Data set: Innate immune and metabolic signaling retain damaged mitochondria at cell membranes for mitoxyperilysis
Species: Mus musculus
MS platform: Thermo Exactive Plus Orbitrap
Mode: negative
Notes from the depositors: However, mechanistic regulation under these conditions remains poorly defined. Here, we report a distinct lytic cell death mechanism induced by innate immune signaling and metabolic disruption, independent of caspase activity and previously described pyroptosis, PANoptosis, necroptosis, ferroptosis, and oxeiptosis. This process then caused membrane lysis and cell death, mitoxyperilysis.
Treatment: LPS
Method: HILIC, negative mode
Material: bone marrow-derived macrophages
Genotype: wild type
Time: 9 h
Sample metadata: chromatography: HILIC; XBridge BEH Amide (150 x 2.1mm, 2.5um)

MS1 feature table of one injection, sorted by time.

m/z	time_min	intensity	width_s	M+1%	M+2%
560.7123	21.15	2.2e5	15	53	-
505.1719	21.15	7.7e4	15	32	-
556.1955	21.20	5.6e4	12	53	-
83.0248	21.20	4.3e4	17	-	-
711.2357	21.24	2.0e5	12	61	-
761.7614	21.24	1.7e5	12	49	-
762.0169	21.24	7.4e4	15	-	-
790.2707	21.24	6.1e4	12	-	-
657.2486	21.28	1.8e5	10	-	-
807.2826	21.28	8.1e4	27	-	-
579.7075	21.28	6.3e4	10	-	-
807.6178	21.28	5.3e4	10	-	-
788.3990	21.28	4.7e4	7	-	-
94.9806	21.32	3.9e5	99	-	-
671.2638	21.32	2.3e5	10	-	-
575.6995	21.32	2.2e5	10	45	-
840.6290	21.32	2.1e5	10	117	-
896.8088	21.32	1.7e5	10	84	-
883.3135	21.32	8.8e4	10	-	-
469.1433	21.32	7.8e4	10	41	-
802.2834	21.32	6.5e4	25	-	-
136.8622	21.32	5.3e4	92	-	-
76.9697	21.32	5.3e4	70	-	-
654.5912	21.32	4.5e4	12	-	-
812.7761	21.36	2.2e5	10	68	-
863.3009	21.36	1.7e5	10	73	-
293.1755	21.36	1.0e5	107	-	-
790.0652	21.36	9.2e4	7	-	-
869.6456	21.36	3.9e4	15	81	-
584.2673	21.40	1.6e5	10	28	-
648.7473	21.40	5.2e4	12	-	-
761.5150	21.40	3.7e4	20	-	-
160.0616	21.44	3.3e5	12	-	-
568.6918	21.44	3.0e5	12	47	-
728.7488	21.44	2.9e5	10	60	-
796.9450	21.44	2.5e5	15	114	-
868.2977	21.44	2.5e5	12	40	-
463.6536	21.44	1.5e5	12	34	-
554.6943	21.44	1.2e5	10	42	-
801.6169	21.44	9.3e4	15	111	-
100.0404	21.44	8.2e4	15	-	-
636.2244	21.44	7.4e4	10	-	-
413.1299	21.44	5.7e4	12	36	-
493.6639	21.44	4.8e4	12	-	-
749.2396	21.44	3.8e4	10	-	-
620.7166	21.49	2.4e5	10	-	-
600.2258	21.49	1.7e5	10	-	-
230.1256	21.49	1.6e5	20	-	-
648.7294	21.49	1.4e5	7	47	-
864.6390	21.49	5.8e4	12	173	-
174.9470	21.53	5.0e5	92	-	-
248.9346	21.53	4.9e4	189	-	-
826.6234	21.57	1.6e5	15	111	-
508.1789	21.57	8.0e4	17	44	-
831.2964	21.57	4.2e4	15	56	-
237.0913	21.61	5.8e5	12	7	-
560.1836	21.61	1.7e5	10	-	-
565.1938	21.61	1.1e5	10	-	-
505.6639	21.61	9.0e4	7	-	-
641.7399	21.65	5.9e5	10	64	-
484.6587	21.65	2.6e5	10	39	-
475.6534	21.65	1.4e5	10	36	-
535.1821	21.65	1.4e5	10	43	-
514.6689	21.65	1.4e5	10	41	-
454.6482	21.65	1.3e5	12	50	-
716.7080	21.65	7.6e4	7	-	-
116.9285	21.65	6.5e4	82	-	-
867.8070	21.69	3.5e5	10	79	-
636.7239	21.74	1.1e5	10	53	-
586.1991	21.74	9.8e4	10	-	-
577.1937	21.74	5.5e4	10	-	-
534.6910	21.78	1.0e5	10	-	-
613.2591	21.82	6.9e4	15	-	-
464.1457	21.86	9.0e5	10	33	-
544.6794	21.86	7.0e5	10	44	-
160.0616	21.86	4.4e5	7	-	-
722.7671	21.86	3.2e5	7	-	-
434.1351	21.86	1.7e5	10	43	-
323.0983	21.86	9.0e4	7	-	-
729.5907	21.86	7.0e4	10	-	-
308.9558	21.86	5.8e4	201	-	-
505.6641	21.86	5.8e4	12	-	-
154.0511	21.86	5.8e4	12	-	-
526.1801	21.86	5.7e4	17	-	-
563.6601	21.86	5.3e4	10	63	-
730.7454	21.86	5.2e4	7	-	-
514.6690	21.90	1.9e5	10	45	-
455.1404	21.90	1.4e5	10	-	-
100.0404	21.90	1.1e5	10	-	-
535.6741	21.90	1.1e5	10	-	-
783.9439	21.90	9.2e4	10	-	-
220.9708	21.90	8.5e4	149	-	-
463.1614	21.90	7.8e4	10	-	-
179.0561	21.90	4.1e4	10	-	-
616.2106	21.94	1.5e5	15	-	-
202.9495	21.94	8.5e4	196	-	-
542.2194	21.98	3.3e5	7	-	-
242.1509	21.98	1.1e5	13	-	-
201.1357	21.98	6.9e4	25	-	-
134.0473	22.03	7.9e5	40	4	-
356.1033	22.03	1.9e5	37	15	-
595.6964	22.03	1.9e5	13	52	-
296.0821	22.03	1.5e5	45	13	-
515.1610	22.03	1.3e5	8	-	-
394.1830	22.03	1.3e5	10	-	-
644.6862	22.03	5.4e4	15	-	-
136.8620	22.03	5.0e4	25	-	-
563.1609	22.03	4.3e4	17	-	-
798.2806	22.03	4.3e4	22	-	-
584.2075	22.07	1.1e6	10	53	-
685.7493	22.07	1.8e5	10	-	-
258.1821	22.07	1.7e5	10	-	-
620.7169	22.07	1.4e5	10	-	-
536.1662	22.07	1.2e5	10	49	-
575.1832	22.07	1.0e5	10	49	-
627.7917	22.11	8.3e4	10	69	-
503.1643	22.15	5.3e4	10	-	-
626.2002	22.19	4.6e5	10	49	-
287.9940	22.19	1.1e5	13	-	-
676.7254	22.19	7.2e4	8	-	-
777.7721	22.19	4.6e4	10	-	-
125.8998	22.24	5.4e5	40	-	-
556.2363	22.24	1.7e5	10	-	-
127.8973	22.24	1.6e5	70	-	-
159.1139	22.28	9.7e5	12	4	-
707.2274	22.28	2.5e5	10	-	-
579.1630	22.32	3.1e5	10	-	-
246.9391	22.32	1.1e5	216	-	-
216.9282	22.32	5.3e4	47	-	-
265.0567	22.36	1.5e5	20	-	-
187.1200	22.36	1.0e5	17	-	-
613.3368	22.36	7.6e4	10	80	-
639.2745	22.36	7.4e4	10	39	-
210.9314	22.36	5.3e4	336	-	-
332.0588	22.36	4.8e4	27	-	-
270.9704	22.36	4.4e4	25	-	-
227.1012	22.40	9.6e5	17	7	-
313.1854	22.40	2.0e5	15	12	-
146.0953	22.40	1.9e5	20	-	-
203.0568	22.40	1.6e5	22	-	-
293.0629	22.40	1.4e5	20	-	-
271.0809	22.40	1.2e5	22	-	-
369.1978	22.40	8.3e4	20	-	-
303.0870	22.40	5.3e4	20	-	-
138.8601	22.40	5.2e4	60	-	-
318.0628	22.40	5.0e4	20	-	-
393.0447	22.40	3.9e4	17	-	-
241.0859	22.40	3.7e4	17	-	-
123.9021	22.44	9.8e5	77	-	-
125.9002	22.44	5.0e5	40	-	-
156.0779	22.44	4.4e5	20	-	-
255.1072	22.44	3.3e5	25	9	-
338.9887	22.44	2.5e5	220	8	-
319.0594	22.44	1.9e5	22	14	86
341.1917	22.44	1.6e5	17	-	-
209.0809	22.44	1.5e5	20	-	-
231.0628	22.44	1.3e5	22	-	-
185.0907	22.44	8.4e4	20	-	-
347.2158	22.44	6.8e4	15	-	-
208.9344	22.44	6.5e4	22	-	-
383.1925	22.44	6.1e4	12	-	-
323.0554	22.44	5.6e4	22	-	-
162.8934	22.44	5.1e4	117	-	-
211.0780	22.44	5.0e4	15	-	-
205.0539	22.44	4.8e4	22	-	-
195.0508	22.44	4.7e4	25	-	-
313.0891	22.44	4.0e4	17	-	-
135.0298	22.44	3.9e4	20	-	-
233.0597	22.44	3.8e4	17	-	-
136.8631	22.48	3.3e5	50	-	-
174.1014	22.48	1.4e5	22	-	-
432.9535	22.48	3.7e4	27	-	-
289.0449	22.52	6.5e4	27	-	-
161.0931	22.52	4.2e4	20	-	-
307.1509	22.56	5.0e5	15	12	-
287.0444	22.56	6.5e4	27	-	-
235.9735	22.61	7.3e4	241	-	-
188.9855	22.61	4.6e4	178	-	-
114.9363	22.61	4.0e4	82	-	-
535.6458	22.65	3.3e5	10	-	-
223.7983	22.69	9.7e4	42	-	-
221.8003	22.69	8.5e4	55	-	-
225.7957	22.69	6.8e4	30	-	-
130.0410	22.69	4.7e4	57	-	-
132.0567	22.69	4.6e4	52	-	-
106.0411	22.77	5.3e5	57	4	-
421.1227	22.77	1.6e5	12	-	-
405.1489	22.77	9.0e4	15	20	-
359.1226	22.77	5.8e4	12	-	-
443.1046	22.77	4.4e4	12	-	-
123.0564	22.77	4.1e4	53	-	-
583.1760	22.85	4.6e4	10	-	-
124.0516	22.90	4.7e4	65	-	-
136.0516	22.98	1.2e5	63	-	-
127.0513	23.02	5.7e4	68	-	-
164.0466	23.02	4.2e4	63	-	-
148.0516	23.06	7.7e4	57	-	-
121.0407	23.06	7.7e4	58	-	-
140.0465	23.06	5.2e4	55	-	-
109.0407	23.10	4.8e5	63	4	-
